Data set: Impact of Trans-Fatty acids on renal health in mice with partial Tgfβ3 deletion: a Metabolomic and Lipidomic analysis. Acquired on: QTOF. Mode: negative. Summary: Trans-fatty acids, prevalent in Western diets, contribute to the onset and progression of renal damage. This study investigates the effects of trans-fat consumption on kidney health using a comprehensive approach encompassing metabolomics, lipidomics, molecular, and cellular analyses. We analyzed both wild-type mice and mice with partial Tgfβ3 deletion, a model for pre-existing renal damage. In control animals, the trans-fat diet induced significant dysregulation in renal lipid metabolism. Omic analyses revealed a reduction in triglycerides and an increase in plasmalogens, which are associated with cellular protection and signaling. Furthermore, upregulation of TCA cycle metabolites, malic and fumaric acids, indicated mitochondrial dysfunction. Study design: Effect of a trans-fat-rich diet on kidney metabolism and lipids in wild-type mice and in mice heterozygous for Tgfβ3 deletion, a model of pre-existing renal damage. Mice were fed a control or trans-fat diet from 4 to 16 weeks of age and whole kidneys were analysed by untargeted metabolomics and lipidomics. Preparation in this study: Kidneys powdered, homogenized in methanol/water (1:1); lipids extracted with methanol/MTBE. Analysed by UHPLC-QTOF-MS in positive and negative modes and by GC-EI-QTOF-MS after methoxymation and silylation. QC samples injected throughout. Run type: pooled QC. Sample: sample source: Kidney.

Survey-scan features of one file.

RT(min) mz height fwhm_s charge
33.50 538.805 1.2e3 22 -
33.50 643.779 1.2e3 4 -
33.50 194.951 1.0e3 21 -
33.52 138.907 3.6e3 17 -
33.52 310.859 3.0e3 11 -
33.52 118.980 2.4e3 15 -
33.52 511.829 2.2e3 19 -
33.52 318.892 2.2e3 8 -
33.52 294.884 2.2e3 7 -
33.52 439.813 2.2e3 8 -
33.52 567.774 2.1e3 8 -
33.52 120.939 1.8e3 21 -
33.52 465.821 1.8e3 7 -
33.52 454.845 1.6e3 5 -
33.52 433.824 1.5e3 12 -
33.52 408.791 1.5e3 17 -
33.52 478.819 1.4e3 6 -
33.52 418.894 1.3e3 4 -
33.52 551.797 1.3e3 5 -
33.52 548.799 1.3e3 11 -
33.52 523.777 1.3e3 5 -
33.52 392.880 1.3e3 5 -
33.52 653.735 1.2e3 4 -
33.52 520.830 1.2e3 8 -
33.52 306.861 1.2e3 5 -
33.52 525.807 1.2e3 26 -
33.52 610.770 1.2e3 5 -
33.52 302.926 1.2e3 29 -
33.52 629.791 1.1e3 6 -
33.52 87.925 1.1e3 9 -
33.52 404.818 1.1e3 5 -
33.52 89.918 1.1e3 11 -
33.52 900.949 1.0e3 56 -
33.54 114.949 3.6e3 29 -
33.54 482.811 3.5e3 8 -
33.54 182.897 3.2e3 16 -
33.54 207.919 3.1e3 16 -
33.54 92.903 2.7e3 12 -
33.54 455.791 2.6e3 6 1
33.54 275.903 2.5e3 16 -
33.54 480.811 2.5e3 10 -
33.54 303.862 2.4e3 23 -
33.54 583.749 2.4e3 8 -
33.54 406.858 2.3e3 7 -
33.54 421.838 2.2e3 7 -
33.54 366.906 2.1e3 6 -
33.54 293.881 1.9e3 6 -
33.54 505.802 1.9e3 5 -
33.54 435.816 1.9e3 10 -
33.54 651.738 1.7e3 4 -
33.54 312.856 1.7e3 9 -
33.54 171.876 1.7e3 26 -
33.54 274.861 1.7e3 34 -
33.54 521.776 1.7e3 10 -
33.54 585.750 1.7e3 8 -
33.54 118.897 1.7e3 19 -
33.54 100.969 1.6e3 20 -
33.54 326.833 1.6e3 9 -
33.54 116.898 1.4e3 10 -
33.54 378.081 1.4e3 20 -
33.54 628.746 1.4e3 16 -
33.54 484.808 1.4e3 20 -
33.54 569.772 1.4e3 6 -
33.54 422.970 1.3e3 4 -
33.54 216.873 1.3e3 31 -
33.54 724.953 1.3e3 107 -
33.54 489.822 1.2e3 17 -
33.54 452.796 1.1e3 5 -
33.54 170.988 1.1e3 9 -
33.54 507.832 1.1e3 17 -
33.54 61.989 1.1e3 11 -
33.54 304.868 1.0e3 30 -
33.55 164.928 3.1e3 11 -
33.55 305.863 2.6e3 24 -
33.55 244.984 2.6e3 8 -
33.55 983.993 2.6e3 32 -
33.55 248.884 2.4e3 10 -
33.55 258.982 2.4e3 8 -
33.55 215.866 2.3e3 19 -
33.55 208.984 2.0e3 10 -
33.55 378.980 1.9e3 8 -
33.55 296.991 1.8e3 15 -
33.55 88.934 1.7e3 16 -
33.55 372.973 1.5e3 5 -
33.55 214.924 1.4e3 15 -
33.55 375.844 1.3e3 15 -
33.55 140.995 1.1e3 23 -
33.57 172.991 3.8e3 6 -
33.57 194.989 2.8e3 7 -
33.57 213.916 2.5e3 12 -
33.57 203.890 2.3e3 7 -
33.57 297.827 2.3e3 9 -
33.57 451.970 2.0e3 9 -
33.57 201.895 1.9e3 11 -
33.57 269.131 1.8e3 24 -
33.57 200.990 1.8e3 6 -
33.57 204.894 1.8e3 10 -
33.57 1019.957 1.7e3 8 -
33.57 219.878 1.6e3 6 -
33.57 94.982 1.4e3 5 -
